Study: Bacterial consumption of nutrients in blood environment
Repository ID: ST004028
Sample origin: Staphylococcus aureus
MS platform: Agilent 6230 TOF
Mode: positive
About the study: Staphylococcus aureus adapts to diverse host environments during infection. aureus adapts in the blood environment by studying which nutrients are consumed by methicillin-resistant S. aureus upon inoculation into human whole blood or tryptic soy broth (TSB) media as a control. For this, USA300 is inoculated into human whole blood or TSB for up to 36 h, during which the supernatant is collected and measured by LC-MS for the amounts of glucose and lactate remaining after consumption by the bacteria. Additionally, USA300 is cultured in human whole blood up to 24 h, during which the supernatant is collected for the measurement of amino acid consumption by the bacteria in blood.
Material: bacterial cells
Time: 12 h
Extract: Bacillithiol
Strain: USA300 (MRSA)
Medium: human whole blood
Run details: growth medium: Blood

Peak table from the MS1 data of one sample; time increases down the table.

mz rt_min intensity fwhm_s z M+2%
171.091 14.93 1.5e4 7 - -
235.118 14.93 1.5e4 7 - -
410.977 14.93 1.5e4 20 - -
115.082 14.93 1.0e4 30 - -
236.085 14.93 8.9e3 11 - -
311.150 14.95 2.2e4 156 - -
574.313 14.95 1.7e4 19 - -
383.153 14.97 2.3e4 81 - -
410.656 14.97 1.9e4 22 - -
410.513 14.97 1.3e4 19 - -
783.143 14.97 1.1e4 5 - -
281.145 14.97 1.1e4 12 - -
478.930 14.98 3.2e4 21 3 -
717.885 14.98 2.6e4 21 2 -
574.711 14.98 2.1e4 18 - -
410.798 14.98 1.7e4 19 - -
246.125 14.98 1.0e4 11 - -
270.118 14.98 9.4e3 6 - -
323.166 14.98 8.4e3 16 - -
964.164 14.98 8.3e3 17 - -
478.764 15.00 2.1e4 20 3 -
228.099 15.00 2.0e4 16 - -
76.036 15.00 1.6e4 20 - -
957.172 15.00 1.1e4 29 3 -
783.234 15.00 9.1e3 40 - -
272.096 15.00 7.9e3 34 - -
574.512 15.02 2.7e4 19 - -
574.911 15.02 1.6e4 19 - -
203.064 15.02 1.6e4 17 - -
717.637 15.02 1.4e4 21 2 -
159.001 15.02 8.8e3 29 - -
956.505 15.02 8.4e3 20 3 -
262.098 15.02 8.4e3 6 - -
171.087 15.03 1.3e4 13 - -
233.088 15.03 1.3e4 29 - -
115.079 15.03 1.0e4 8 - -
170.072 15.03 8.8e3 8 - -
779.692 15.05 3.4e4 8 - -
857.247 15.05 2.2e4 11 - -
193.087 15.05 1.9e4 46 - -
250.182 15.07 2.8e4 122 - -
182.095 15.07 1.5e4 15 - -
714.968 15.07 1.3e4 6 - -
327.130 15.07 1.2e4 64 - -
715.051 15.07 1.0e4 24 - -
357.275 15.07 9.1e3 28 - -
191.063 15.07 8.7e3 30 - -
170.076 15.08 9.5e3 17 - -
1071.575 15.10 9.0e3 36 - -
112.553 15.12 1.2e4 21 - -
831.718 15.12 9.7e3 9 - -
104.059 15.12 8.5e3 16 - -
313.157 15.12 8.2e3 25 - -
857.659 15.13 2.4e4 42 - -
783.500 15.13 9.4e3 28 - -
714.960 15.15 1.2e4 7 - -
756.393 15.15 1.2e4 16 - -
232.106 15.15 9.3e3 51 - -
237.111 15.17 2.3e4 115 - -
714.876 15.17 1.6e4 8 - -
322.193 15.17 1.5e4 78 - -
182.069 15.17 1.4e4 11 - -
783.325 15.17 8.0e3 41 - -
293.148 15.18 2.0e4 16 - -
203.103 15.18 8.1e3 7 - -
203.061 15.20 1.6e4 15 - -
170.072 15.20 9.7e3 9 - -
831.918 15.20 9.4e3 20 - -
302.969 15.20 8.4e3 52 - -
189.057 15.22 1.0e4 9 - -
196.091 15.23 1.3e4 12 - -
1071.693 15.23 9.4e3 23 - -
213.146 15.23 9.2e3 134 - -
861.361 15.23 7.9e3 8 2 -
246.071 15.25 1.5e4 14 - -
265.175 15.25 1.3e4 52 - -
279.144 15.25 1.2e4 6 - -
222.113 15.25 1.1e4 29 - -
223.094 15.27 1.6e4 7 - -
216.073 15.27 8.4e3 9 - -
213.104 15.28 1.0e4 13 - -
251.123 15.30 2.2e4 54 - -
857.857 15.30 1.2e4 40 - -
236.092 15.30 9.3e3 5 - -
832.015 15.30 8.0e3 18 - -
714.883 15.32 1.8e4 24 - -
952.953 15.32 9.5e3 29 - -
171.091 15.33 1.3e4 16 - -
779.962 15.35 1.5e4 31 - -
266.155 15.35 1.3e4 33 - -
175.030 15.35 1.2e4 21 - -
859.760 15.35 8.7e3 96 - -
857.462 15.37 3.4e4 56 - -
271.113 15.37 1.9e4 44 - -
309.142 15.37 1.2e4 77 - -
285.107 15.37 1.1e4 12 - -
232.106 15.37 1.1e4 16 - -
861.260 15.38 8.1e3 11 - -
861.459 15.38 8.1e3 12 - -
235.120 15.40 1.5e4 24 - -
200.028 15.40 9.4e3 13 - -
831.914 15.40 8.5e3 13 - -
783.143 15.40 8.5e3 13 - -
323.171 15.40 8.4e3 4 - -
781.779 15.40 8.0e3 13 - -
127.033 15.42 3.7e4 60 - -
714.707 15.42 2.5e4 12 - -
857.855 15.42 1.1e4 11 - -
1071.452 15.42 8.7e3 32 - -
779.694 15.43 3.5e4 21 - -
295.154 15.43 2.8e4 151 - -
76.038 15.43 1.6e4 58 - -
182.112 15.43 1.4e4 6 - -
714.967 15.43 1.4e4 22 - -
781.690 15.43 9.7e3 12 - -
952.624 15.45 1.6e4 10 - -
249.185 15.47 1.2e4 99 - -
115.081 15.47 1.0e4 11 - -
952.510 15.48 1.3e4 12 - -
765.399 15.48 8.3e3 18 - -
229.122 15.50 1.7e4 23 - -
317.130 15.50 1.4e4 49 - -
142.076 15.52 8.3e3 34 - -
295.208 15.53 1.6e4 17 - -
279.137 15.53 1.2e4 4 - -
291.109 15.53 7.8e3 11 - -
215.116 15.55 1.9e4 9 - -
205.060 15.57 1.4e4 12 - -
198.116 15.58 1.5e4 69 - -
172.087 15.58 8.2e3 80 - -
173.032 15.60 3.3e4 226 - -
210.103 15.60 2.1e4 45 - -
238.114 15.60 9.9e3 14 - -
182.991 15.60 8.5e3 7 - -
84.995 15.62 1.6e4 8 - -
223.094 15.62 1.5e4 10 - -
193.088 15.63 2.2e4 29 - -
263.094 15.63 1.6e4 21 - -
143.065 15.65 4.9e4 161 - -
249.100 15.65 1.2e4 7 - -
305.121 15.65 8.2e3 10 - -
92.067 15.67 1.7e4 258 - -
315.029 15.67 1.3e4 126 - -
271.100 15.68 1.6e4 10 - -
175.029 15.68 1.5e4 22 - -
237.104 15.70 1.6e4 9 - -
272.967 15.70 1.1e4 71 - -
149.577 15.72 1.2e4 184 - -
291.100 15.72 9.4e3 9 - -
147.006 15.72 8.1e3 10 - -
203.063 15.73 2.4e4 38 - -
210.100 15.73 2.0e4 10 - -
248.091 15.73 1.5e4 52 - -
362.982 15.73 8.6e3 8 - -
276.087 15.73 8.6e3 15 - -
327.075 15.73 8.5e3 14 - -
76.036 15.75 2.1e4 137 - -
112.553 15.75 1.7e4 168 - -
172.031 15.75 1.7e4 183 - -
200.033 15.75 1.4e4 12 - -
235.084 15.75 1.3e4 10 - -
232.104 15.75 1.3e4 23 - -
262.097 15.75 1.3e4 16 - -
113.048 15.75 1.2e4 49 - -
176.042 15.75 1.2e4 279 - -
179.541 15.75 1.2e4 100 - -
219.057 15.75 9.1e3 45 - -
208.561 15.75 8.3e3 165 - -
132.073 15.77 2.5e4 39 - -
313.996 15.77 1.6e4 392 - -
302.970 15.77 1.4e4 21 - -
249.096 15.77 1.3e4 13 - -
288.111 15.77 1.0e4 28 - -
302.129 15.77 8.1e3 165 - -
228.099 15.78 3.1e4 243 - -
205.051 15.78 1.7e4 69 - -
272.097 15.78 1.2e4 198 - -
135.015 15.80 1.1e4 90 - -
276.997 15.80 1.0e4 16 - -
216.076 15.80 1.0e4 22 - -
246.063 15.81 2.4e4 57 - -
248.083 15.81 1.4e4 88 - -
188.057 15.81 1.3e4 70 - -
310.058 15.81 1.1e4 23 - -
345.015 15.81 7.9e3 62 - -
132.098 15.83 1.7e4 24 - -
241.100 15.85 3.6e4 18 - -
271.094 15.85 1.6e4 10 - -
229.115 15.86 2.2e4 136 - -
233.072 15.86 1.8e4 9 - -
192.056 15.86 1.5e4 77 - -
303.094 15.86 1.5e4 370 - -
171.074 15.86 1.2e4 28 - -
249.090 15.86 1.0e4 23 - -
199.018 15.88 3.6e4 5 - -
262.093 15.88 1.2e4 17 - -
276.083 15.90 9.9e3 65 - -
362.980 15.90 9.1e3 10 - -
352.965 15.90 8.7e3 14 - -
394.996 15.90 8.0e3 14 - -
273.072 15.91 1.0e4 8 - -
279.091 15.93 1.2e4 40 - -
251.108 15.93 8.1e3 7 - -
132.103 15.95 1.7e4 7 - -
222.108 15.95 1.0e4 42 - -
123.016 15.96 2.3e4 11 - -
175.030 15.96 1.4e4 24 - -
185.600 15.98 9.5e3 40 - -
165.005 16.00 8.4e3 82 - -
172.083 16.01 9.4e3 40 - -
276.086 16.01 8.3e3 11 - -
203.059 16.05 2.0e4 12 - -
307.110 16.05 1.7e4 270 - -
232.104 16.05 1.2e4 27 - -
302.973 16.05 1.1e4 69 - -
310.055 16.05 8.3e3 6 - -
199.015 16.06 3.6e4 50 - -
270.109 16.08 1.2e4 49 - -
153.073 16.08 9.3e3 111 - -
251.107 16.11 8.4e3 8 - -
113.048 16.15 1.0e4 33 - -
276.993 16.15 9.7e3 20 - -
178.123 16.15 9.7e3 9 - -
151.127 16.15 8.8e3 22 - -
104.060 16.16 9.5e3 96 - -
272.968 16.16 9.1e3 67 - -
115.080 16.18 1.3e4 23 - -
176.040 16.18 8.4e3 11 - -
271.105 16.21 2.2e4 15 - -
327.076 16.21 8.6e3 51 - -
132.083 16.23 2.5e4 9 - -
216.075 16.23 9.7e3 38 - -
203.062 16.25 2.0e4 15 - -
291.095 16.25 1.1e4 56 - -
159.011 16.28 3.4e4 241 - -
172.086 16.28 8.7e3 20 - -
337.054 16.31 1.3e4 190 - -
170.073 16.33 1.4e4 65 - -
262.094 16.33 1.3e4 13 - -
252.996 16.33 1.1e4 12 - -
294.018 16.33 9.9e3 12 - -
147.003 16.33 8.1e3 32 - -
185.597 16.35 9.8e3 24 - -
251.108 16.36 9.7e3 12 - -
285.099 16.38 1.2e4 11 - -
241.096 16.40 3.7e4 29 - -
276.994 16.40 9.0e3 5 - -
288.110 16.41 1.0e4 20 - -
262.091 16.43 1.1e4 8 - -
249.089 16.43 1.0e4 10 - -
170.073 16.45 1.3e4 21 - -
305.112 16.46 1.3e4 100 - -
200.023 16.50 1.7e4 12 - -
171.076 16.50 1.3e4 21 - -
321.028 16.50 9.7e3 58 - -
277.097 16.50 9.4e3 37 - -
232.105 16.55 1.3e4 28 - -
291.098 16.55 1.0e4 13 - -
189.063 16.55 8.6e3 13 - -
276.995 16.55 8.2e3 16 - -
216.080 16.58 9.2e3 16 - -
210.100 16.60 2.0e4 48 - -
262.093 16.60 1.3e4 31 - -
251.109 16.60 1.1e4 17 - -
173.076 16.61 3.9e4 10 - -
150.572 16.61 8.0e3 96 - -
362.977 16.63 8.4e3 6 - -
142.070 16.65 1.1e4 21 - -
189.060 16.65 9.7e3 37 - -
299.093 16.65 8.1e3 8 - -
270.112 16.66 1.3e4 74 - -
279.091 16.66 1.3e4 34 - -
273.079 16.66 1.1e4 41 - -
288.111 16.68 1.1e4 5 - -
276.084 16.68 9.0e3 32 - -
241.090 16.70 3.4e4 16 - -
185.600 16.70 1.0e4 8 - -
172.084 16.71 9.3e3 27 - -
147.002 16.71 9.1e3 17 - -
321.030 16.71 9.0e3 10 - -
277.100 16.75 9.0e3 14 - -
219.055 16.75 9.0e3 36 - -
249.090 16.78 1.1e4 8 - -
291.097 16.78 1.0e4 19 - -
362.982 16.83 8.4e3 15 - -
212.097 16.85 8.9e3 16 - -
198.110 16.86 2.1e4 39 - -
285.106 16.86 1.4e4 40 - -
288.111 16.86 1.2e4 54 - -
173.067 16.88 4.0e4 23 1 -
276.992 16.88 8.5e3 74 - -
192.060 16.91 1.4e4 13 - -
175.036 16.91 1.0e4 13 - -
252.992 16.91 9.9e3 72 - -
178.120 16.91 9.0e3 6 - -
182.096 16.93 2.1e4 24 - -
115.081 16.93 1.3e4 10 - -
311.145 16.93 9.4e3 56 - -
212.101 16.93 8.7e3 10 - -
276.085 16.93 8.4e3 13 - -
269.112 16.96 5.3e4 19 - -
232.106 16.96 1.3e4 7 - -
172.086 16.96 9.2e3 11 - -
205.052 17.01 1.4e4 14 - -
149.578 17.01 1.3e4 192 - -
216.075 17.01 9.3e3 5 - -
281.121 17.01 8.0e3 12 - -
262.089 17.03 1.2e4 8 - -
295.134 17.03 1.0e4 6 - -
229.055 17.05 2.0e4 344 - -
233.075 17.05 1.6e4 5 - -
311.155 17.05 1.0e4 19 - -
249.091 17.08 1.1e4 10 - -
248.086 17.10 1.3e4 11 - -
241.087 17.11 3.4e4 32 - -
115.083 17.11 1.2e4 6 - -
173.032 17.13 2.9e4 26 - -
223.096 17.13 1.8e4 56 - -
251.109 17.13 1.4e4 27 - -
279.091 17.13 1.2e4 6 - -
172.088 17.13 1.1e4 24 - -
200.019 17.15 1.9e4 25 - -
315.028 17.15 1.2e4 80 - -
295.212 17.16 1.5e4 90 - -
262.094 17.16 1.3e4 14 - -
233.071 17.18 1.7e4 7 - -
221.110 17.20 2.4e4 30 - -
362.984 17.20 7.9e3 7 - -
278.212 17.21 1.7e4 13 - -
115.079 17.21 1.3e4 18 - -
280.167 17.21 8.6e3 15 - -
171.080 17.23 1.4e4 21 - -
302.970 17.23 1.1e4 9 - -
178.121 17.23 9.4e3 19 - -
178.116 17.25 9.7e3 7 - -
192.058 17.26 1.3e4 23 - -
295.142 17.26 1.2e4 12 - -
199.082 17.28 1.1e4 9 - -
327.076 17.28 8.8e3 19 - -
276.089 17.28 8.4e3 8 - -
182.097 17.30 2.0e4 6 - -
153.074 17.30 1.0e4 56 - -
254.107 17.30 8.2e3 37 - -
273.078 17.31 1.1e4 24 - -
313.160 17.31 8.1e3 14 - -
248.082 17.33 1.4e4 10 - -
175.035 17.33 9.3e3 9 - -
195.098 17.35 3.7e4 60 - -
291.094 17.35 9.9e3 27 - -
272.967 17.35 9.6e3 64 - -
262.095 17.36 1.4e4 7 - -
279.095 17.36 1.2e4 27 - -
212.098 17.36 9.2e3 7 - -
219.056 17.36 9.1e3 31 - -
147.001 17.36 8.8e3 35 - -
316.975 17.36 7.9e3 7 - -
200.051 17.38 1.5e4 29 - -
321.030 17.38 8.8e3 22 - -
221.115 17.41 2.4e4 12 - -
170.074 17.41 1.5e4 151 - -
104.062 17.41 8.4e3 12 - -
203.062 17.43 2.3e4 146 - -
281.120 17.43 9.1e3 7 - -
185.599 17.45 1.1e4 13 - -
178.119 17.45 1.0e4 9 - -
233.070 17.46 1.8e4 14 - -
362.981 17.46 8.0e3 11 - -
299.094 17.46 7.9e3 8 - -
182.099 17.48 1.9e4 7 - -
293.173 17.48 1.2e4 39 - -
200.007 17.51 2.1e4 36 - -
149.119 17.53 2.7e4 135 - -
246.063 17.53 2.4e4 110 - -
223.098 17.53 2.0e4 35 - -
212.102 17.53 8.5e3 10 - -
188.060 17.55 1.7e4 154 - -
232.105 17.55 1.5e4 10 - -
199.090 17.55 1.1e4 12 - -
276.091 17.55 8.9e3 12 - -
182.094 17.56 1.8e4 14 - -
175.037 17.56 9.8e3 23 - -
234.106 17.56 8.7e3 6 - -
199.127 17.56 8.4e3 19 - -
173.077 17.60 4.1e4 14 - -
293.108 17.60 2.0e4 119 - -
192.063 17.60 1.4e4 36 - -
248.087 17.60 1.4e4 12 - -
172.033 17.61 1.2e4 14 - -
236.111 17.61 8.5e3 7 - -
269.115 17.63 5.0e4 25 - -
173.031 17.63 2.7e4 14 - -
249.099 17.63 1.6e4 42 - -
262.093 17.63 1.3e4 35 - -
276.086 17.63 9.3e3 25 - -
217.114 17.65 1.8e4 174 - -
248.082 17.65 1.4e4 19 - -
199.082 17.65 1.2e4 10 - -
185.597 17.65 1.1e4 75 - -
313.160 17.65 8.9e3 11 - -
327.077 17.65 8.5e3 14 - -
